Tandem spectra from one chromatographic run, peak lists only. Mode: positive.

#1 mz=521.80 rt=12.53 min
strong (>30%): 395.59 409.71
medium (5-30%): 297.48 333.44 337.44 351.21 365.53 408.89 504.62
weak (<5%): 172.07 221.63 298.38 300.11 393.05 407.68 410.53 464.83 488.66

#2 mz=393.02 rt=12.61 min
strong (>30%): 148.88 149.87 166.61 261.52 278.66 279.67
medium (5-30%): 112.67 113.49 150.87 167.64 168.71 260.08 260.71 262.56 280.74 391.01
weak (<5%): 148.22 163.90 259.31

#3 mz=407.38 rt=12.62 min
strong (>30%): 166.53 278.48 334.08 388.89 389.92 407.09
medium (5-30%): 128.81 148.93 183.06 215.84 251.78 260.55 262.08 286.89 293.54 302.02 311.04 318.97 329.97 332.60 334.71 342.75 369.07 375.52 376.86 378.42 379.96 392.80

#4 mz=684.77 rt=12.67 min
strong (>30%): 428.75
medium (5-30%): 354.77 358.48 429.78 460.55
weak (<5%): 359.55 444.71

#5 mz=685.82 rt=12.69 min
strong (>30%): 428.78 429.78
medium (5-30%): 354.75 355.78 358.54 359.50 360.52 430.76
weak (<5%): 285.65 298.39 356.81 372.14 373.41 444.67 460.40 461.46 651.61

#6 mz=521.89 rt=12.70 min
strong (>30%): 395.58 409.66
medium (5-30%): 297.67 300.40 351.11 365.60 408.95
weak (<5%): 329.47

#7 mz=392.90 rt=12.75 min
strong (>30%): 148.87 149.92 261.47 278.73 279.69
medium (5-30%): 112.56 113.58 150.96 166.59 167.72 260.33 280.62
weak (<5%): 163.06 168.72 180.53

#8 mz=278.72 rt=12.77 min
strong (>30%): 148.82 166.66 278.89
medium (5-30%): 179.94 204.49 250.96 261.00

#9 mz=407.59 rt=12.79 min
strong (>30%): 278.66 388.64
medium (5-30%): 135.44 148.85 165.02 166.36 180.52 182.19 222.54 230.62 242.64 244.36 251.99 257.65 321.87 323.25 325.72 328.83 362.79 376.15 389.85 390.70 391.71
weak (<5%): 253.69 260.70 261.32 296.64 379.90

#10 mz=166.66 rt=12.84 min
strong (>30%): 119.89 148.81 166.85
medium (5-30%): 109.03 120.85 123.66 138.86 164.94
weak (<5%): 97.75 106.79 124.78 137.27 149.76

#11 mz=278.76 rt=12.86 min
strong (>30%): 148.83 166.67 278.92
medium (5-30%): 150.69 165.13 175.67 185.09 204.59 217.77 234.56 236.95 246.70 260.60
weak (<5%): 188.65 193.83 194.87 210.10 222.02 248.59 250.52

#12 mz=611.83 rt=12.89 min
strong (>30%): 354.81 355.80 356.82
medium (5-30%): 238.44 284.70 298.17 299.57 300.50 371.22 372.30 373.52 386.30 387.70 388.68 577.71 593.70
weak (<5%): 283.83 285.70 374.53 578.92

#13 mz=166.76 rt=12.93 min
strong (>30%): 148.80 166.83
medium (5-30%): 106.74 119.82 120.91 138.84
weak (<5%): 110.68 124.67 149.81

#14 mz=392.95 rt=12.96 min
strong (>30%): 148.88 149.91 166.67 261.41 278.72 279.61
medium (5-30%): 113.11 150.94 167.68 168.67 259.74 260.45 277.94 280.57
weak (<5%): 180.78 258.42 262.29

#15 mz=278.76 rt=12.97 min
strong (>30%): 148.90 166.65 204.68 279.07
medium (5-30%): 112.65 162.75 176.34 209.95 215.86 232.73 241.78 246.68 247.42 248.46 260.53
weak (<5%): 104.66 180.78 212.69 222.68 250.74 259.24

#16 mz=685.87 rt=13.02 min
strong (>30%): 428.74 429.79 430.82
medium (5-30%): 354.70 355.85 358.38 359.53 360.49
weak (<5%): 238.77 286.40 445.75 460.06 461.38 462.49 667.54

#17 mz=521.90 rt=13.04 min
strong (>30%): 409.56
medium (5-30%): 351.20 365.43 395.54 521.78
weak (<5%): 297.61

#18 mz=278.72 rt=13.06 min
strong (>30%): 166.63 278.98
medium (5-30%): 148.94 180.48 204.50 260.60
weak (<5%): 122.99 192.83 209.78 211.05 268.88

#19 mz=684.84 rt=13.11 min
strong (>30%): 428.75
medium (5-30%): 354.79 358.36 359.34 429.71 460.74
weak (<5%): 268.72 355.75

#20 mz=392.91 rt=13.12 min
strong (>30%): 148.87 149.94 166.67 260.27 261.33 278.71 279.68
medium (5-30%): 167.66 168.66 280.60
weak (<5%): 113.29 150.87

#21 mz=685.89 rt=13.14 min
strong (>30%): 428.80 429.77 430.78
medium (5-30%): 354.74 355.75 358.44 359.48 360.44 445.60 461.40 667.56
weak (<5%): 284.45 372.42 460.59

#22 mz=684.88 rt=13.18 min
strong (>30%): 428.76
medium (5-30%): 354.82 358.36 359.41 429.83
weak (<5%): 298.37 444.71 460.22 666.47

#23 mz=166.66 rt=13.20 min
strong (>30%): 119.83 120.88 148.72 166.93
medium (5-30%): 106.82 138.95 150.17 165.12
weak (<5%): 87.93 117.96 124.91

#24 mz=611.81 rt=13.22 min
strong (>30%): 354.82 355.75
medium (5-30%): 238.50 284.69 285.79 298.39 299.66 356.83 370.69 371.84 373.68 386.39 387.45 388.41 593.51 611.74
weak (<5%): 237.75

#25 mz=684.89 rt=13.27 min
strong (>30%): 428.74
medium (5-30%): 284.57 354.75 355.85 358.48 359.51 429.83 444.65 460.40
weak (<5%): 298.29 371.88 372.92 666.23

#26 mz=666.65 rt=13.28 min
strong (>30%): 475.76 526.64 550.88 605.95 666.83
medium (5-30%): 473.78 488.68 527.86 575.19 576.94 619.20 631.06

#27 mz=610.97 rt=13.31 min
strong (>30%): 354.72 355.79
medium (5-30%): 238.45 284.60 285.53 298.11 370.80 372.24 373.34 386.53 387.48 577.63 592.60 593.46 610.80
weak (<5%): 220.82 239.41 282.37 297.14 298.88 299.52 488.87 601.66 609.16

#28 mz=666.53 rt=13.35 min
strong (>30%): 476.94 478.87 553.81 596.29 634.04
medium (5-30%): 269.51 358.85 426.46 455.63 506.43 516.95 534.08

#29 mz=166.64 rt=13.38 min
strong (>30%): 119.82 148.76 166.82
medium (5-30%): 120.82
weak (<5%): 124.89 130.92 134.82

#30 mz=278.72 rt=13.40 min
strong (>30%): 148.93 166.59 278.97
medium (5-30%): 147.09 204.59 209.77 232.86 250.84 259.66 260.90
weak (<5%): 92.72 135.95 151.03 209.03

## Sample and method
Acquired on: LCQ Advantage
Study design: Pseudomonas aeruginosa PA14 was grown with or without the bile acid taurolithocholic acid (TLCA) to see how it alters specialized metabolism. Extracts were separated into fractions A-G and analysed by tandem MS, with media-only and media plus TLCA controls.
Run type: medium control
Treatment: taurolithocholic acid (TLCA)
Study: Biofilm inhibitor taurolithocholic acid alters colony morphology, specialized metabolism, and virulence of Pseudomonas aeruginosa
Accession: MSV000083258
